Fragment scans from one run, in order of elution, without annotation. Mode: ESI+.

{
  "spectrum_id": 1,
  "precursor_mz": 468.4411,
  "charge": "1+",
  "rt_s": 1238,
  "ms2": {"61.9290": 3,"81.0781": 4,"85.0770": 3,"88.0120": 5,"88.9590": 10,"92.9510": 3,"94.9841": 5,"97.1070": 5,"102.0990": 8,"103.9870": 13,"109.0581": 7,"121.0831": 4,"123.1220": 12,"125.0990": 3,"133.0930": 10,"137.0680": 3,"141.9780": 6,"154.1080": 11,"184.0730": 29,"191.0661": 2,"197.9011": 3,"212.1501": 11,"283.1330": 10,"291.0001": 3,"311.3380": 25,"328.0420": 3,"340.3880": 6,"356.8100": 21,"368.3660": 100,"369.1601": 5,"385.0090": 9,"398.7151": 4,"412.1571": 4,"433.2541": 4,"450.2990": 16,"451.2950": 2}
}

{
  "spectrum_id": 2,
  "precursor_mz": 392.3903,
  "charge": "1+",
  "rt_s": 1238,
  "ms2": {"56.9590": 11,"57.9661": 3,"71.0731": 15,"72.0240": 4,"81.0490": 2,"95.1121": 2,"99.0190": 3,"105.0751": 1,"121.0240": 1,"133.1070": 3,"135.1441": 1,"143.0910": 1,"145.0540": 1,"147.1660": 1,"149.0260": 100,"149.9371": 49,"151.0690": 1,"158.9900": 4,"161.1600": 2,"166.9870": 11,"168.0341": 4,"173.0970": 2,"177.0870": 2,"187.1000": 1,"201.2140": 1,"213.1440": 2,"215.1600": 2,"241.1590": 1,"255.2360": 1}
}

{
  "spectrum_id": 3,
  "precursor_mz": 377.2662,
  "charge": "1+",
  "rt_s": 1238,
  "ms2": {"56.9160": 38,"69.0820": 18,"71.0500": 22,"81.0631": 25,"82.9960": 24,"85.1210": 22,"88.9580": 7,"95.1320": 26,"99.0450": 7,"109.1450": 24,"111.0770": 13,"121.1070": 9,"124.9721": 10,"132.9890": 9,"135.0861": 9,"137.0741": 17,"149.1030": 23,"151.1140": 12,"163.0101": 18,"171.1781": 11,"177.0300": 15,"181.1970": 8,"195.2211": 10,"206.9880": 8,"227.1610": 8,"251.1541": 9,"260.8830": 8,"261.3220": 9,"265.0731": 52,"283.0890": 8,"317.2150": 15,"321.1660": 53,"333.0660": 7,"335.2430": 100,"341.0700": 8,"359.2200": 37}
}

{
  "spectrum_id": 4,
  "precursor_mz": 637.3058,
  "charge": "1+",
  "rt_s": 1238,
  "ms2": {"79.0280": 2,"85.0890": 3,"94.9641": 2,"124.1281": 2,"184.0571": 9,"211.2410": 2,"283.2230": 4,"286.1261": 4,"301.0930": 2,"313.0791": 2,"337.0120": 6,"354.3941": 4,"375.9320": 2,"385.4440": 2,"387.8071": 2,"393.0270": 9,"394.1851": 4,"417.3811": 2,"422.9710": 3,"431.1160": 2,"469.5601": 2,"470.0340": 5,"472.0621": 2,"497.2511": 2,"525.1820": 9,"526.2140": 36,"549.5931": 3,"581.2451": 17,"581.7941": 7,"582.3110": 100,"584.5860": 3,"585.4911": 3,"602.4830": 4,"620.1180": 2,"621.2310": 2,"621.6200": 2}
}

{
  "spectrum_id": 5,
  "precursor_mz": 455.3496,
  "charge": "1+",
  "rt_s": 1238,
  "ms2": {"56.9750": 8,"69.0410": 3,"71.0790": 6,"80.9660": 6,"83.0900": 5,"85.0771": 4,"102.1100": 16,"104.1010": 5,"118.0061": 7,"121.0091": 5,"123.0401": 16,"132.9930": 5,"142.1431": 100,"156.0051": 5,"161.1110": 3,"172.0910": 5,"174.1821": 67,"184.0051": 7,"202.0981": 4,"213.2021": 4,"230.8671": 9,"231.2601": 3,"232.0690": 5,"283.2590": 48,"306.2450": 6,"315.2910": 5,"316.2870": 10,"344.1920": 3,"356.2980": 15,"356.8071": 4,"385.3360": 7,"400.1811": 10,"403.3520": 3,"421.1920": 8,"438.0800": 4,"438.5020": 6}
}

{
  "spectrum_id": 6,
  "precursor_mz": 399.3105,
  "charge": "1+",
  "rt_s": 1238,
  "ms2": {"54.9211": 22,"57.0821": 100,"69.0120": 12,"70.9051": 87,"81.0220": 11,"83.0780": 44,"85.1180": 42,"95.0380": 21,"97.0640": 13,"99.0290": 11,"101.0520": 79,"109.0630": 14,"111.1141": 96,"117.0720": 18,"119.1350": 10,"121.0881": 11,"123.0790": 11,"125.1080": 13,"129.0530": 91,"135.1090": 10,"143.0710": 23,"147.0470": 26,"173.0720": 11,"175.0900": 17,"199.0741": 84,"203.0950": 10,"213.0730": 23,"255.1151": 18,"265.2730": 15,"299.2501": 24,"339.2660": 41,"341.2000": 31,"343.0070": 10,"343.3091": 10,"359.0350": 9,"381.3621": 29}
}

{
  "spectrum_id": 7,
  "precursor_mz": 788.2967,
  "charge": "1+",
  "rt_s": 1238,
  "ms2": {"68.9550": 4,"71.0421": 5,"81.0400": 12,"82.0451": 4,"83.0530": 5,"86.0800": 1,"95.0600": 14,"96.0991": 5,"97.1131": 7,"98.1060": 2,"109.0461": 8,"110.1330": 2,"112.1281": 2,"123.0961": 6,"124.1520": 2,"125.0861": 1,"126.1571": 1,"137.1540": 5,"138.1560": 2,"155.0961": 15,"156.1060": 11,"157.1220": 1,"166.1050": 1,"183.1660": 2,"184.1310": 5,"185.1261": 1,"249.2610": 3,"250.2750": 4,"267.2630": 11,"268.2491": 17,"292.2831": 2,"293.3061": 4,"310.3230": 55,"311.2640": 100,"315.3380": 2,"316.3650": 2}
}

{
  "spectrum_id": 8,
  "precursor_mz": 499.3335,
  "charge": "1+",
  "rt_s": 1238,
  "ms2": {"104.0980": 2,"184.0361": 2,"185.0901": 1,"186.0630": 2,"331.1600": 2,"386.8741": 1,"387.2850": 18,"443.3430": 100,"481.3340": 1}
}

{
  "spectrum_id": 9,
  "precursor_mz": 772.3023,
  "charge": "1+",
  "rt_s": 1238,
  "ms2": {"69.0390": 17,"71.0500": 6,"74.0180": 6,"81.0961": 5,"83.0350": 22,"85.0050": 7,"95.0641": 8,"97.0500": 18,"125.0601": 7,"149.0031": 8,"153.9590": 5,"156.0750": 4,"166.8820": 8,"184.1481": 66,"221.0410": 22,"224.1511": 6,"224.9941": 18,"239.0420": 25,"251.1550": 11,"265.1880": 4,"268.2581": 33,"294.2760": 19,"295.1110": 8,"299.0910": 10,"313.2110": 5,"315.3880": 77,"316.3210": 69,"329.3180": 4,"354.9940": 4,"490.0390": 100,"506.9020": 4,"534.0001": 46,"700.3531": 5,"712.1010": 5,"728.3030": 10,"754.3420": 6}
}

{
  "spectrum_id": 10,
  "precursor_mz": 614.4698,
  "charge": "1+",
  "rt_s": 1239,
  "ms2": {"82.9961": 16,"85.0590": 22,"89.0410": 76,"95.1280": 25,"108.9240": 16,"111.1151": 29,"125.0171": 21,"133.1210": 88,"177.0480": 24,"194.8660": 18,"221.1281": 16,"222.9690": 21,"285.0261": 20,"299.0740": 53,"300.9900": 21,"303.3560": 19,"329.2840": 56,"330.2810": 53,"355.2050": 26,"357.1140": 81,"359.0910": 26,"401.3010": 38,"415.2201": 23,"424.9140": 18,"455.2631": 16,"456.2151": 15,"457.2690": 100,"466.9430": 31,"500.4061": 15,"513.4360": 91,"561.6480": 14,"568.2710": 15,"569.2550": 16,"596.3010": 17,"596.6230": 31,"597.3981": 41}
}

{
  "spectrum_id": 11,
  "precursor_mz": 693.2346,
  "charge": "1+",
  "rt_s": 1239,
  "ms2": {"71.0930": 1,"80.9100": 2,"83.0630": 1,"184.0580": 2,"216.2151": 100,"295.1270": 4,"329.2730": 8,"351.2040": 2,"353.2061": 2,"354.6971": 3,"355.0691": 1,"368.1031": 1,"382.7141": 3,"383.6740": 2,"424.8900": 2,"439.6880": 2,"440.0660": 1,"466.8860": 7,"481.8920": 3,"508.8670": 3,"509.9331": 3,"523.7911": 7,"524.1050": 1,"524.7701": 1,"525.2870": 2,"550.9560": 18,"569.5370": 10,"581.8860": 2,"582.9880": 3,"632.9080": 2,"633.4161": 3,"634.3550": 1,"650.9540": 1,"675.2550": 2,"676.1680": 25,"676.9540": 2}
}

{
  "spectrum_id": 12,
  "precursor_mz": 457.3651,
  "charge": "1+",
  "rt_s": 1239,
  "ms2": {"57.0470": 1,"81.0700": 1,"102.0011": 2,"123.0930": 2,"139.0671": 1,"142.0741": 3,"143.0831": 1,"203.1490": 1,"284.1900": 2,"289.1270": 3,"335.1740": 1,"345.1360": 23,"401.2760": 100,"407.2610": 1,"424.3201": 1,"439.1680": 1}
}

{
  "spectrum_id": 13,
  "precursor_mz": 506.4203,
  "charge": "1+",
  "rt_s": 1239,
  "ms2": {"71.0530": 5,"73.9980": 29,"86.0570": 8,"88.1031": 100,"95.1140": 5,"97.0910": 6,"102.0540": 5,"104.0910": 3,"115.0491": 3,"143.0601": 3,"149.1671": 3,"151.1390": 4,"183.9440": 4,"188.1290": 3,"227.1681": 3,"245.1910": 3,"249.0461": 3,"250.9930": 3,"258.0440": 3,"301.1100": 3,"365.1520": 3,"366.0980": 3,"377.1540": 15,"393.0770": 6,"394.1670": 6,"419.2971": 7,"419.8170": 3,"422.2050": 3,"423.1850": 3,"433.3240": 8,"447.3190": 5,"450.1870": 10,"470.3750": 4,"488.4550": 10,"488.9390": 4,"489.4491": 6}
}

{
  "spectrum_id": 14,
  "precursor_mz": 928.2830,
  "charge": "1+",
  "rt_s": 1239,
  "ms2": {"124.1000": 11,"237.1190": 6,"440.2261": 6,"470.2631": 8,"524.1570": 5,"657.1251": 9,"671.1120": 8,"684.8560": 5,"698.9120": 11,"712.0930": 5,"712.8330": 6,"713.3021": 12,"727.2391": 11,"728.3000": 6,"739.7730": 5,"755.1290": 8,"755.4860": 5,"768.9830": 15,"769.9870": 6,"783.1680": 9,"796.0671": 7,"797.0700": 15,"797.4120": 7,"811.4180": 5,"825.0610": 13,"854.2640": 9,"855.2950": 48,"855.7730": 7,"868.2241": 18,"869.2791": 100,"869.9581": 8,"882.9760": 6,"883.4170": 10,"905.5530": 5,"907.4550": 6,"911.1740": 5}
}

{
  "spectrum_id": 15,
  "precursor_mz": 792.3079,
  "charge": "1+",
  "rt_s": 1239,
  "ms2": {"80.8710": 5,"165.1841": 3,"169.8481": 4,"184.0170": 100,"185.0290": 5,"238.2911": 3,"262.2090": 13,"314.1890": 3,"354.9610": 3,"374.0570": 2,"376.4500": 3,"382.9120": 3,"417.9911": 5,"434.2600": 3,"458.0840": 6,"490.5010": 5,"493.4271": 3,"495.1260": 4,"516.4611": 12,"516.9091": 4,"534.4451": 13,"551.4760": 2,"568.4660": 4,"576.1330": 3,"578.8720": 3,"600.9731": 3,"603.0810": 3,"607.5870": 3,"611.4350": 10,"651.3281": 14,"662.9980": 3,"664.7090": 3,"732.6920": 3,"734.5400": 3,"735.5070": 6,"758.1400": 3}
}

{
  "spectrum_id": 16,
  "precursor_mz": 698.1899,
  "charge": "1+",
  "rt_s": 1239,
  "ms2": {"72.9970": 11,"86.0700": 13,"91.0580": 3,"121.0491": 2,"146.9650": 20,"149.0271": 42,"155.0931": 3,"167.0160": 27,"184.0081": 19,"221.1650": 59,"223.0100": 4,"225.0800": 65,"227.0120": 16,"239.0700": 100,"241.1120": 2,"262.2210": 5,"281.0790": 15,"295.1000": 69,"299.0031": 70,"312.9550": 7,"313.3350": 5,"355.0780": 7,"359.0430": 3,"369.0600": 46,"428.8140": 2,"429.2080": 3,"439.0730": 2,"444.8221": 3,"471.2480": 3,"493.4500": 16,"515.4260": 56,"555.7220": 4,"568.4780": 4,"587.8460": 2,"624.5840": 3,"639.4741": 28}
}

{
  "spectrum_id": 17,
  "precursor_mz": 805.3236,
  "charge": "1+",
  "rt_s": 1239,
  "ms2": {"80.9840": 7,"85.8860": 3,"95.0621": 8,"97.0710": 7,"108.9940": 4,"111.0360": 4,"114.0070": 3,"137.0900": 4,"155.1591": 12,"167.0470": 3,"184.0500": 56,"185.0840": 9,"236.2510": 3,"249.2831": 5,"267.2961": 14,"292.3170": 7,"310.0061": 13,"310.3120": 100,"310.7170": 8,"426.9160": 3,"429.1060": 5,"440.3300": 3,"475.7831": 3,"495.2020": 8,"496.2510": 11,"520.1080": 3,"551.2490": 5,"551.5620": 3,"552.2790": 15,"608.6241": 11,"622.3090": 10,"622.6641": 11,"746.5430": 7,"747.2261": 3,"773.4790": 3,"787.6990": 4}
}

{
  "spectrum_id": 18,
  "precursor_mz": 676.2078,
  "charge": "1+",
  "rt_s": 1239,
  "ms2": {"104.0900": 1,"124.9491": 1,"184.0271": 100,"185.0611": 20,"216.1700": 25,"217.2440": 28,"356.8050": 10,"371.8000": 3,"372.7420": 1,"384.8050": 18,"398.7200": 1,"399.7310": 7,"401.1271": 2,"426.8030": 17,"440.8720": 1,"441.9250": 4,"442.8220": 1,"453.0500": 1,"467.9820": 1,"468.8810": 18,"482.7200": 1,"483.7410": 7,"484.9261": 2,"510.9070": 18,"525.8441": 10,"552.9780": 29,"553.8931": 1,"584.9510": 3,"617.3181": 2,"621.5181": 1}
}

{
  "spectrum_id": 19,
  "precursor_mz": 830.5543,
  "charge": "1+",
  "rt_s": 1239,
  "ms2": {"80.9490": 4,"86.1070": 2,"97.0920": 2,"121.0890": 3,"125.0560": 4,"171.1501": 2,"184.0260": 100,"184.9850": 23,"186.0111": 4,"189.0660": 3,"190.0020": 2,"221.9361": 5,"226.2191": 3,"239.0280": 3,"271.0770": 2,"300.9380": 3,"313.1350": 3,"315.1040": 7,"319.1790": 3,"413.3150": 16,"441.3060": 20,"451.4181": 3,"487.0461": 3,"501.5960": 3,"521.3070": 3,"525.1870": 3,"547.1590": 3,"575.2100": 2,"589.9880": 2,"644.0640": 4,"647.4910": 3,"648.5010": 9,"680.7311": 2,"771.3511": 2,"772.4890": 5,"813.6580": 6}
}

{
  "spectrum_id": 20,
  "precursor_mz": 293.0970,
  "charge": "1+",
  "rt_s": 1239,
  "ms2": {"54.9340": 3,"57.0420": 16,"67.0370": 5,"68.9880": 6,"71.0401": 13,"79.0190": 2,"81.0530": 9,"83.0630": 8,"85.0810": 9,"92.9480": 3,"95.0831": 14,"97.0860": 7,"101.0760": 41,"102.0261": 3,"107.0170": 4,"109.0761": 6,"121.0350": 4,"123.0130": 85,"135.0740": 7,"137.1681": 7,"149.0511": 100,"150.9150": 3,"153.1411": 4,"159.1201": 3,"177.1390": 3,"178.9940": 3,"181.1170": 2,"193.1160": 3,"197.0580": 19,"205.1081": 5,"207.1800": 2,"219.1070": 4,"233.1440": 6,"237.0951": 3,"251.0970": 4,"275.2000": 6}
}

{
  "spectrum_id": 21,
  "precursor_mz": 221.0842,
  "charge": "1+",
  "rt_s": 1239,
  "ms2": {"44.9111": 3,"54.9240": 2,"56.9720": 6,"66.9100": 2,"69.0411": 5,"73.0120": 17,"74.0530": 2,"75.0040": 7,"79.0040": 2,"80.9621": 4,"83.0600": 2,"85.0811": 2,"89.0200": 2,"93.0421": 6,"95.0770": 4,"97.0600": 4,"99.0700": 2,"105.0271": 2,"106.9620": 2,"109.0860": 5,"111.0640": 3,"121.0221": 6,"123.1620": 2,"135.0650": 4,"137.0890": 3,"139.0580": 4,"149.0491": 100,"163.0620": 2,"165.0770": 2,"166.9851": 3,"176.9270": 8,"181.0630": 4,"195.0990": 2,"204.9940": 3,"209.0060": 7,"210.9350": 2}
}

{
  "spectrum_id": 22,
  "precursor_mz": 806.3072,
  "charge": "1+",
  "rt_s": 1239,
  "ms2": {"81.0360": 10,"82.0550": 4,"82.9530": 4,"93.0971": 3,"95.0890": 7,"96.9960": 4,"109.1081": 4,"123.0570": 4,"130.8960": 3,"146.8611": 4,"166.0090": 3,"183.9940": 100,"185.0660": 16,"266.0680": 3,"268.2260": 4,"294.2160": 5,"307.9531": 3,"310.1540": 3,"311.3370": 3,"383.9651": 3,"427.2090": 3,"429.2080": 4,"489.9581": 7,"491.1140": 3,"602.4850": 3,"606.0220": 3,"624.5250": 13,"651.3880": 3,"667.2791": 4,"721.3220": 3,"747.6340": 4,"748.5270": 3,"748.8420": 7,"762.3290": 4,"789.1820": 3,"789.8821": 3}
}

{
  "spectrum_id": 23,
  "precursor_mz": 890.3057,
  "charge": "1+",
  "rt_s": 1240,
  "ms2": {"73.9051": 6,"83.0730": 17,"85.1150": 12,"96.9620": 12,"98.0011": 6,"109.0300": 7,"111.1090": 8,"112.0601": 4,"129.1300": 4,"140.1210": 9,"168.1110": 7,"181.9550": 4,"196.2170": 4,"212.2480": 5,"268.1880": 23,"268.7320": 4,"294.2231": 44,"311.2380": 5,"442.1511": 3,"487.0640": 3,"590.0300": 100,"633.8651": 12,"634.2520": 18,"659.2960": 3,"704.1370": 4,"710.3550": 4,"718.4120": 5,"730.1661": 4,"760.1300": 9,"774.4640": 5,"788.1841": 6,"802.3141": 10,"828.1720": 7,"832.6291": 4,"872.2770": 23,"872.9371": 4}
}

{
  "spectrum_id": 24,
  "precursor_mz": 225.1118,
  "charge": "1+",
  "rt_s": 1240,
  "ms2": {"42.9100": 1,"54.9670": 84,"56.9500": 5,"66.9470": 1,"69.0270": 4,"71.1021": 1,"79.0810": 10,"81.0721": 30,"83.0350": 2,"84.9980": 1,"97.0540": 3,"99.0820": 2,"104.9591": 24,"107.1030": 1,"109.1081": 3,"111.0770": 1,"123.1320": 2,"137.1330": 3,"147.0611": 4,"151.0880": 1,"155.0400": 1,"165.0370": 2,"169.0581": 2,"179.0730": 1,"197.1240": 3,"207.1161": 1,"208.9991": 2,"225.1131": 100}
}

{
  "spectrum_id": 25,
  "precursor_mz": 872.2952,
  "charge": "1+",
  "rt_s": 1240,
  "ms2": {"73.9710": 6,"81.0480": 2,"83.1110": 15,"85.1160": 4,"86.0670": 3,"93.0771": 2,"97.1151": 16,"98.0191": 3,"102.1411": 2,"111.0290": 3,"112.0941": 3,"119.0500": 3,"140.1850": 4,"182.0460": 2,"184.1191": 10,"198.0930": 2,"210.1011": 2,"228.1730": 2,"237.8180": 2,"238.1970": 2,"294.2590": 16,"312.3011": 3,"356.6610": 3,"376.1490": 2,"383.9211": 2,"385.8130": 2,"494.7300": 2,"520.9120": 2,"521.7670": 2,"590.0340": 100,"634.0090": 18,"678.2010": 2,"689.5701": 2,"704.1700": 2,"816.2260": 3,"828.3521": 3}
}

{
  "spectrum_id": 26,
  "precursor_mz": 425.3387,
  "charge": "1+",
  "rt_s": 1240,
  "ms2": {"56.9401": 82,"68.9791": 29,"71.0401": 9,"81.0141": 12,"83.0770": 11,"88.0911": 5,"95.0950": 22,"97.0610": 9,"99.0580": 7,"107.0460": 6,"109.1111": 18,"111.1490": 13,"119.0391": 5,"121.1080": 11,"123.1570": 11,"135.0911": 7,"137.1510": 11,"139.0820": 18,"147.0090": 9,"148.9981": 26,"151.0650": 7,"163.0490": 11,"165.1210": 11,"185.2150": 11,"191.0840": 7,"193.0841": 5,"201.1290": 16,"203.0710": 30,"205.0491": 11,"257.0370": 43,"269.2510": 6,"313.1910": 100,"341.1821": 6,"361.2490": 5,"369.3541": 99,"407.2220": 6}
}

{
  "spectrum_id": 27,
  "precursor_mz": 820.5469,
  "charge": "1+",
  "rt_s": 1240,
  "ms2": {"80.9060": 1,"90.9080": 1,"124.9301": 5,"140.0830": 3,"146.8581": 2,"165.1560": 1,"178.0330": 1,"184.0681": 100,"185.0450": 13,"186.0840": 6,"198.2101": 2,"206.1041": 2,"217.1910": 1,"224.1470": 9,"263.2500": 3,"264.3060": 2,"310.3350": 1,"311.2941": 1,"313.2851": 2,"317.2271": 1,"441.1590": 1,"505.3890": 1,"509.1440": 3,"526.3090": 1,"564.3850": 1,"585.2860": 1,"637.0231": 2,"637.5500": 79,"638.2420": 3,"731.4990": 2,"732.5030": 2,"761.5060": 42,"762.0571": 3,"765.0630": 1,"786.5920": 2,"802.5031": 2}
}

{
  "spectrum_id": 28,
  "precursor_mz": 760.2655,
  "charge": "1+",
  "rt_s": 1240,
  "ms2": {"69.0811": 1,"70.9871": 1,"72.9410": 1,"81.0461": 2,"83.0580": 2,"85.0130": 2,"86.1190": 5,"95.0910": 3,"109.0790": 4,"125.0721": 2,"149.0540": 1,"184.1290": 100,"185.1800": 7,"186.0640": 1,"220.8861": 1,"226.9290": 1,"239.2531": 30,"240.1970": 1,"264.1550": 2,"281.0680": 1,"282.2690": 19,"298.9950": 5,"301.0891": 4,"357.2130": 2,"358.7930": 2,"359.1780": 1,"360.9101": 2,"415.0170": 2,"415.3210": 1,"427.1631": 1,"429.0941": 1,"504.1760": 2,"577.5550": 2,"675.4720": 1,"701.6160": 1,"742.4280": 1}
}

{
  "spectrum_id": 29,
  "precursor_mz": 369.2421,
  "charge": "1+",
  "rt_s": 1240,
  "ms2": {"55.0090": 3,"56.9611": 37,"66.9591": 5,"69.0460": 3,"71.0810": 6,"72.9980": 6,"81.0570": 5,"83.0320": 5,"85.1150": 5,"91.0411": 6,"95.0950": 14,"97.1340": 4,"109.0721": 9,"111.1170": 5,"113.0240": 3,"123.0250": 4,"135.1440": 5,"137.0200": 3,"147.0360": 5,"149.0410": 95,"151.1180": 3,"161.1560": 4,"163.0750": 3,"167.0331": 72,"201.0550": 3,"225.0540": 5,"257.1230": 19,"281.0530": 18,"283.0820": 4,"299.0410": 100,"311.1780": 3,"312.2470": 4,"313.1820": 28,"327.1180": 36,"341.2390": 4,"369.2440": 67}
}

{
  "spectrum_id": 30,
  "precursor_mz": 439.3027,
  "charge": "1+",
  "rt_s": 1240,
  "ms2": {"56.9130": 8,"67.0840": 2,"68.9481": 2,"71.0100": 2,"81.0710": 3,"85.0370": 4,"95.0181": 3,"102.1350": 7,"107.0640": 1,"109.0490": 4,"121.0551": 1,"123.1580": 1,"125.0741": 3,"132.9600": 1,"137.1320": 1,"151.1441": 1,"165.1201": 1,"175.0631": 2,"185.1060": 2,"215.1230": 2,"233.0240": 1,"249.1831": 1,"271.2961": 2,"284.1400": 1,"299.1510": 1,"327.0301": 100,"327.9650": 1,"345.0211": 1,"355.0620": 2,"357.0510": 1,"365.2570": 1,"379.2931": 21,"383.1870": 86,"383.9781": 2,"403.2600": 1,"421.2180": 3}
}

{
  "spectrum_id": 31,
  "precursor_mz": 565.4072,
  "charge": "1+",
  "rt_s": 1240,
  "ms2": {"69.0710": 6,"83.0030": 3,"85.0880": 4,"95.0160": 5,"97.0930": 6,"109.1400": 3,"123.0481": 6,"129.0420": 3,"151.1771": 3,"184.1010": 2,"193.1581": 2,"196.9960": 3,"210.8900": 2,"253.1660": 8,"331.3571": 2,"341.3120": 3,"353.1371": 26,"377.3231": 3,"403.4620": 2,"409.2791": 48,"424.0740": 2,"425.4101": 3,"449.2750": 4,"453.2951": 3,"491.3501": 6,"493.6540": 3,"494.5551": 3,"509.4120": 100,"529.4900": 10,"547.6080": 6}
}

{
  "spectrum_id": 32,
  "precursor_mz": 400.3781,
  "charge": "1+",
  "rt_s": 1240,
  "ms2": {"54.9570": 2,"56.9450": 6,"57.9300": 1,"68.9770": 7,"70.9411": 4,"72.9490": 9,"81.0860": 3,"85.0000": 3,"86.9461": 3,"88.0910": 2,"97.1160": 2,"101.0690": 3,"105.0630": 15,"109.0720": 2,"111.0841": 5,"112.0530": 1,"129.0721": 3,"147.0951": 2,"151.0400": 1,"165.1030": 1,"199.1320": 2,"200.0080": 1,"221.0780": 2,"239.1251": 1,"243.1250": 1,"249.1541": 4,"267.2411": 4,"277.0530": 2,"295.1980": 1,"311.2111": 1,"314.3430": 100,"340.2640": 1,"356.7670": 3,"358.8200": 3,"372.7450": 3,"382.3620": 3}
}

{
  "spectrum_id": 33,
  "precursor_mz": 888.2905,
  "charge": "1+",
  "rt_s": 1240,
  "ms2": {"81.0550": 19,"83.0741": 15,"85.0380": 2,"95.1200": 19,"97.1190": 19,"98.0030": 6,"100.0670": 2,"109.1461": 24,"123.0810": 14,"137.1200": 13,"139.9651": 2,"151.1051": 8,"154.0490": 2,"164.8671": 2,"193.1170": 4,"198.0170": 3,"208.2580": 4,"210.2580": 8,"219.2031": 4,"224.1761": 4,"236.2171": 16,"249.1780": 5,"250.2531": 2,"254.1010": 19,"267.2630": 7,"282.0540": 3,"284.3500": 2,"292.1260": 3,"310.2950": 100,"341.2271": 2,"497.9210": 4,"540.0621": 3,"590.1080": 3,"601.1000": 2,"666.1531": 2,"731.5031": 2}
}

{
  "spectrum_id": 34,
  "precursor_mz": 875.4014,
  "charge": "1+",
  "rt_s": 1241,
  "ms2": {"87.0031": 65,"88.0811": 61,"104.1281": 27,"125.1170": 18,"147.0991": 23,"174.0620": 19,"184.0630": 100,"225.2130": 30,"236.0801": 15,"245.2841": 12,"268.2230": 22,"311.2381": 27,"329.1721": 19,"345.8251": 27,"347.0580": 15,"385.1080": 13,"427.9891": 16,"470.2730": 14,"471.1340": 14,"512.5421": 21,"513.5200": 17,"521.3050": 16,"567.2631": 22,"575.0100": 16,"589.9860": 25,"598.5361": 27,"618.5130": 27,"619.5400": 14,"647.6151": 15,"652.1490": 15,"701.3840": 13,"709.9601": 12,"726.1160": 14,"738.5590": 13,"754.4090": 15,"812.5150": 16}
}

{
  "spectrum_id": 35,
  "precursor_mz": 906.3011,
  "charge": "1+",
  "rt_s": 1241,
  "ms2": {"78.9610": 4,"83.0410": 25,"84.0490": 4,"84.9750": 5,"95.0911": 42,"103.9910": 4,"105.0080": 4,"109.1180": 23,"111.0451": 22,"111.9720": 9,"123.0591": 12,"125.9731": 10,"137.0240": 12,"140.1220": 12,"154.1920": 12,"184.0821": 21,"198.2371": 8,"208.0700": 4,"210.1250": 13,"236.0701": 18,"239.1361": 9,"250.2591": 10,"254.2200": 29,"284.9640": 4,"294.2861": 4,"299.0280": 8,"310.2980": 11,"354.9340": 21,"358.9390": 19,"363.9400": 4,"429.0601": 14,"512.3150": 8,"590.0590": 100,"634.0300": 9,"758.2680": 4,"788.3990": 4}
}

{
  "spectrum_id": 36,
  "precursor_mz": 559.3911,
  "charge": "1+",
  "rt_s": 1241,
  "ms2": {"83.0420": 1,"104.0911": 2,"132.0760": 1,"133.0190": 2,"149.1430": 1,"184.0200": 2,"303.1460": 5,"335.1380": 6,"347.1950": 4,"373.1410": 8,"403.4140": 1,"415.1730": 2,"429.2470": 64,"441.2680": 1,"447.3230": 1,"459.4010": 1,"485.3590": 100,"486.1250": 1,"500.2780": 2,"503.1850": 2,"541.4100": 29}
}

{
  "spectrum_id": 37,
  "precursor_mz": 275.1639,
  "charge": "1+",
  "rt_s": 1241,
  "ms2": {"56.9511": 23,"67.0510": 6,"69.0310": 14,"71.0650": 12,"81.0601": 10,"83.0090": 12,"85.0710": 9,"95.1131": 25,"97.0600": 8,"105.0311": 100,"107.0571": 14,"111.1131": 10,"121.0720": 12,"123.0950": 51,"133.0100": 7,"135.0550": 15,"137.0420": 17,"145.1091": 10,"149.0600": 19,"151.1380": 11,"163.0540": 15,"165.0711": 16,"173.0771": 9,"174.9511": 8,"176.8950": 6,"187.1301": 14,"191.1110": 12,"197.0260": 47,"201.1520": 11,"205.0410": 7,"215.2020": 10,"217.0190": 5,"219.2070": 7,"229.0180": 5,"233.2310": 7,"256.9960": 17}
}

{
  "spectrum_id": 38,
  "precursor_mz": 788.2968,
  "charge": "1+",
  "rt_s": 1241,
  "ms2": {"69.0310": 22,"70.9550": 21,"73.9190": 5,"80.9751": 16,"81.9861": 6,"95.0220": 10,"97.1070": 27,"98.0831": 6,"109.0500": 12,"111.1381": 14,"112.0430": 9,"137.1690": 8,"140.0130": 5,"155.0060": 10,"156.1730": 13,"157.1120": 7,"170.1741": 7,"184.0770": 100,"185.0790": 7,"266.2590": 7,"293.1841": 6,"294.1701": 55,"310.2640": 33,"311.2750": 66,"312.2420": 80,"489.6790": 14,"490.1070": 68,"534.1360": 45,"716.2610": 6,"728.3550": 7,"730.2380": 7,"731.7070": 10,"744.2430": 9,"756.5980": 6,"772.2411": 26,"772.6191": 20}
}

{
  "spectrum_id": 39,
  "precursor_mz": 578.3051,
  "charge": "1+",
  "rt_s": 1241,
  "ms2": {"61.9120": 2,"71.0471": 2,"123.0680": 1,"209.0680": 1,"227.0670": 3,"228.9840": 2,"267.0341": 1,"286.3200": 47,"287.2610": 100,"287.7570": 4,"288.3290": 1,"314.2560": 1,"385.3451": 1,"411.0810": 6,"467.1990": 1,"523.3960": 2,"543.4640": 1,"561.5480": 2}
}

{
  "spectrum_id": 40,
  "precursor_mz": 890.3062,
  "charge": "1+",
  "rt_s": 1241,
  "ms2": {"73.9040": 15,"83.0241": 38,"86.1060": 14,"87.0461": 61,"97.0370": 13,"97.9391": 19,"175.0820": 14,"218.8080": 12,"294.3560": 15,"312.3761": 15,"324.3611": 19,"430.7470": 13,"487.1750": 15,"512.4060": 17,"512.8940": 19,"546.7930": 17,"576.9380": 19,"590.0100": 76,"590.4560": 32,"591.0790": 100,"633.2360": 16,"633.9830": 61,"634.4420": 18,"634.9781": 21,"636.3920": 17,"663.0970": 14,"674.1440": 18,"695.5370": 27,"696.5100": 15,"703.2960": 14,"708.7330": 16,"747.3920": 14,"753.8660": 16,"777.1100": 18,"859.7571": 23,"873.4340": 56}
}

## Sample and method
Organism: Homo sapiens
Instrument: Orbitrap Eclipse
Sample: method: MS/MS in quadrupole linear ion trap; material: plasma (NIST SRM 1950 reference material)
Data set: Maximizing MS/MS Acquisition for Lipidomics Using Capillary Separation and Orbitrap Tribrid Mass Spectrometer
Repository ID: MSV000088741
